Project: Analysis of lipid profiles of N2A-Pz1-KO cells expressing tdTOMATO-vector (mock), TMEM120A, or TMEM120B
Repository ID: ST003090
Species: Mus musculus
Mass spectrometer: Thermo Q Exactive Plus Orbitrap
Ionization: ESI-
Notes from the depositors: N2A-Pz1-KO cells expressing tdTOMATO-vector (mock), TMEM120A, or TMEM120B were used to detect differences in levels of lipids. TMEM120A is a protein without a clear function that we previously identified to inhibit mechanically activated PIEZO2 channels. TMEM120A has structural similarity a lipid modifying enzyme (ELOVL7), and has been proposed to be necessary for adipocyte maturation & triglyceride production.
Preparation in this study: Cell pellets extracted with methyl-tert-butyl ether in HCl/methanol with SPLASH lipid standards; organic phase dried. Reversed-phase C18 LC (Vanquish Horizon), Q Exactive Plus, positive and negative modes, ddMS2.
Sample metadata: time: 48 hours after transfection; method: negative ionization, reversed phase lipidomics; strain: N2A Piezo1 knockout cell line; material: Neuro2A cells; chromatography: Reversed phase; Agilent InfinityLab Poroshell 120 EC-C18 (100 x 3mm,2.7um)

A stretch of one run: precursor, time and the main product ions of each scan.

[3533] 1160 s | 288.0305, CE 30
{59.0137(100)|61.9883(21)|203.9731(9)|227.9731(8)|158.9391(8)|206.0066(6)|288.0320(4)|229.9895(2)|228.9813(2)}

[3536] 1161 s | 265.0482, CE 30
{121.0296(100)|96.9601(23)|265.0491(5)}

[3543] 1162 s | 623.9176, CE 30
{59.0138(100)|244.9758(68)|232.9755(65)|97.0272(48)|188.9491(47)|394.9370(41)|263.9938(37)|97.0326(31)|100.8948(25)|170.1232(25)}

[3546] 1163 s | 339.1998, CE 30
{339.1999(100)|183.0120(3)|92.9279(3)|257.2386(2)|116.9724(1)|97.0328(1)|105.0787(1)|97.0274(1)|318.3410(1)|151.1570(1)}

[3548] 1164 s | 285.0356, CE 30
{121.0295(100)|203.0331(31)|59.0137(10)|71.9219(6)|141.0170(6)|97.0305(2)}

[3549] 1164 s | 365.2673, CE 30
{283.2644(100)|365.2675(21)|59.0138(14)|201.0254(9)|118.9698(3)}

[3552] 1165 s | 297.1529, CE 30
{297.1531(100)|183.0120(4)|97.0286(2)}

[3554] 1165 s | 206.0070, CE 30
{61.9883(100)}

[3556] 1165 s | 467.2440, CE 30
{59.0138(100)|97.0293(23)|407.2807(18)|345.0264(14)}

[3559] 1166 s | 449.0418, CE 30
{121.0295(100)|203.0329(94)|141.0169(36)|59.0137(18)|97.0292(12)|333.6896(7)|333.0329(7)}

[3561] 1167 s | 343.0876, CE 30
{59.0137(100)|241.0561(24)|178.9884(17)|121.0293(7)|116.9725(5)|241.0205(5)|199.0458(4)|97.0295(3)}

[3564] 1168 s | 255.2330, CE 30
{255.2331(100)|97.0281(1)}
